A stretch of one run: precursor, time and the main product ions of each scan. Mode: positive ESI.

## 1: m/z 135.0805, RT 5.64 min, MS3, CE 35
m/z	rel. int.
53.1307	35
53.1720	37
54.3559	32
55.7625	33
57.5763	32
58.5759	36
58.5826	35
63.1617	35
65.0596	31
65.9077	31
74.3962	32
76.3650	34
77.3176	32
83.6224	34
89.9559	34
91.0546	100
95.0491	40
98.2323	34
100.5975	34
104.2805	35
115.8525	28
123.3319	33

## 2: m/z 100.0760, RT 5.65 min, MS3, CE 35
m/z	rel. int.
51.4380	8
56.0498	47
68.5022	9
68.8720	9
82.0650	11
100.0759	100

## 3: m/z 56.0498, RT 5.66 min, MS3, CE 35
m/z	rel. int.
55.3441	37
55.5061	34
56.0499	100

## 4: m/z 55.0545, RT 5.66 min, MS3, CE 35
m/z	rel. int.
53.8196	100

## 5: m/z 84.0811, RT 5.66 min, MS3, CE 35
m/z	rel. int.
55.0548	7
55.1230	2
56.0497	38
64.4605	2
67.0545	2
69.0574	2
71.0132	2
81.7950	3
82.0653	9
82.3914	3
84.0810	100

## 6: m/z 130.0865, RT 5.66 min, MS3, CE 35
m/z	rel. int.
106.2850	100

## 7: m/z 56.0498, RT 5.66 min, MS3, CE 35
m/z	rel. int.
52.1412	70
52.1996	100
54.1291	76
56.0493	75

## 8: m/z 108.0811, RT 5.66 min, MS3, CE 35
m/z	rel. int.
65.0385	14
67.0547	12
75.3257	10
79.0547	17
93.0577	71
108.0809	100

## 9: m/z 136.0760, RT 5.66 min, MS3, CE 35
m/z	rel. int.
61.7002	44
63.1423	50
101.8880	55
125.7766	53
136.0750	100

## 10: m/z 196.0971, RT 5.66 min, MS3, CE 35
m/z	rel. int.
51.6144	63
55.0304	63
80.2983	69
148.1738	100
165.0329	58
178.2817	63

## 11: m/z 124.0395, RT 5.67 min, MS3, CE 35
m/z	rel. int.
57.5960	4
62.9741	5
75.1750	5
78.0338	24
80.0496	46
96.0448	13
124.0394	100

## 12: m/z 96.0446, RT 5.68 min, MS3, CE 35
m/z	rel. int.
68.0499	11
78.0343	18
96.0446	100

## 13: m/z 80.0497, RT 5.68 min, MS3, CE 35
m/z	rel. int.
50.1715	3
53.0387	15
60.4903	2
61.0932	2
62.1215	2
67.1466	2
75.7705	2
80.0497	100

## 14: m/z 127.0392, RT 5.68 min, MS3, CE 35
m/z	rel. int.
53.0390	12
83.4772	3
109.0287	7
123.3255	3
124.2276	3
127.0391	100

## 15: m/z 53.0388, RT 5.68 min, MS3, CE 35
m/z	rel. int.
51.0232	99
51.1751	100

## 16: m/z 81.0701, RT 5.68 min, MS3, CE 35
m/z	rel. int.
53.0391	100
61.1296	35
61.1829	33
79.0546	77

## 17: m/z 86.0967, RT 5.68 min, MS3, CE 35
m/z	rel. int.
86.0598	100
86.0967	84

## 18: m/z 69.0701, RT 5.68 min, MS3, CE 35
m/z	rel. int.
53.5424	89
63.7491	100
65.4896	95

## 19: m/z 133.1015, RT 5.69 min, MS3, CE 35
m/z	rel. int.
52.8477	17
55.0549	22
78.8918	18
91.0552	47
105.0697	100
133.1011	29

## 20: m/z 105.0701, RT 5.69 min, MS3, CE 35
m/z	rel. int.
53.8864	31
67.8035	40
74.7135	37
77.0386	91
79.0543	76
95.0489	39
105.0705	100

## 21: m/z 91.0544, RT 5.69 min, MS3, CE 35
m/z	rel. int.
65.0389	65
91.0543	100

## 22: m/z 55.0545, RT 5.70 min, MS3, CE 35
m/z	rel. int.
50.8998	38
51.0233	100
52.2880	45
53.0382	40

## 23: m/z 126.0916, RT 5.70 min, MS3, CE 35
m/z	rel. int.
53.0388	3
55.0545	100
56.0497	12
69.0337	3
79.0545	4
81.0702	7
83.0859	4
98.0968	6
126.0915	5

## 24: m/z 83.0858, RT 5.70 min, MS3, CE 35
m/z	rel. int.
53.0388	10
55.0545	100
58.8421	8
60.1401	6

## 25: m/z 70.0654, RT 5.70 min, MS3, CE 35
m/z	rel. int.
50.0349	8
70.0655	100

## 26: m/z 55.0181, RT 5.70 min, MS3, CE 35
m/z	rel. int.
51.6410	100
52.6067	86
52.7695	82
52.9676	74

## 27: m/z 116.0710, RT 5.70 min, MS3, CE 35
m/z	rel. int.
50.0814	76
50.1318	73
50.5523	76
57.0637	74
57.6875	87
58.3708	82
59.6642	81
67.2687	78
67.5739	76
71.3051	77
74.8942	72
85.4540	88
85.8830	76
92.0230	73
107.9335	100

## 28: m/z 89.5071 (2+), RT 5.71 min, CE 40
m/z	rel. int.
52.4753	4
55.9347	25
67.0029	4
72.0445	9
72.0811	12
72.9374	100
77.9991	15
83.0141	4
87.0044	16
99.9482	9
108.3276	4
108.9587	4
113.9640	91
124.1652	4
131.9746	7
142.6628	5
178.2861	12

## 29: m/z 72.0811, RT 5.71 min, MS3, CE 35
m/z	rel. int.
55.0546	20
56.0497	13
57.0579	20
58.6089	8
70.0657	21
72.0810	100

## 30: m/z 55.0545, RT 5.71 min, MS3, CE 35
m/z	rel. int.
50.2614	96
50.2663	84
51.0986	100
51.3012	88
51.4545	73
51.4640	78
51.4990	92

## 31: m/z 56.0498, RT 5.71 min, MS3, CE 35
m/z	rel. int.
56.0499	100

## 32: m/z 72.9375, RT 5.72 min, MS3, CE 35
m/z	rel. int.
55.9346	38
72.9375	100

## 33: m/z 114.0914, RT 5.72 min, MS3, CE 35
m/z	rel. int.
61.4145	100
67.6072	91
73.2961	88
102.8839	79

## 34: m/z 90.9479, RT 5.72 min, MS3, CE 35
m/z	rel. int.
52.8668	77
57.3106	81
59.6721	73
62.8996	84
69.4885	83
72.9377	100

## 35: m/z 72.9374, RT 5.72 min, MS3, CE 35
m/z	rel. int.
50.8615	15
54.3191	16
55.9348	50
66.7078	21
72.9373	100

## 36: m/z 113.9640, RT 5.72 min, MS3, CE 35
m/z	rel. int.
55.0868	10
55.7150	12
59.3362	10
60.3661	11
62.0759	12
62.3308	12
68.0285	10
68.1015	12
72.9377	100
73.7886	12
76.6551	13
78.6186	10
80.8565	12
83.4368	12
85.1252	12
87.9369	11
97.2655	11
97.3887	12
101.3687	10
102.6936	10
103.2761	12
105.3540	11
106.0709	11

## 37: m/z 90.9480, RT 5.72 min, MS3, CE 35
m/z	rel. int.
50.5866	27
50.9994	28
51.5499	30
52.3446	28
57.6495	24
59.0481	30
59.5346	25
60.0980	25
60.9771	30
64.1928	27
65.0518	27
66.9005	29
67.4073	24
67.9621	30
68.0067	30
72.9374	100
73.3863	26
75.3405	26
77.0440	27
78.0229	24
78.4228	30
82.2363	32
87.2038	26

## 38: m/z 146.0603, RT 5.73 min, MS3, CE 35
m/z	rel. int.
70.9296	11
128.0496	68
146.0606	100

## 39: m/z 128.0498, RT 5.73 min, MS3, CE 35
m/z	rel. int.
52.8880	12
56.8003	13
77.0392	54
81.6350	14
91.0550	30
101.0392	29
101.8432	13
115.7469	14
119.0501	27
128.0502	100

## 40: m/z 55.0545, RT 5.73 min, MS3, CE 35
m/z	rel. int.
54.2010	100
55.0505	95

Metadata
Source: Homo sapiens
Mass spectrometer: Thermo Fusion Tribrid Orbitrap
Extract: 80% methanol with 0.1% formic acid
Material: feces
Run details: chromatography: Reversed phase; BEH C18 column (2.1 × 100 mm, 1.7 µm particle size; ); treatment: defined diet
Study: Global profiling for human feces
Accession: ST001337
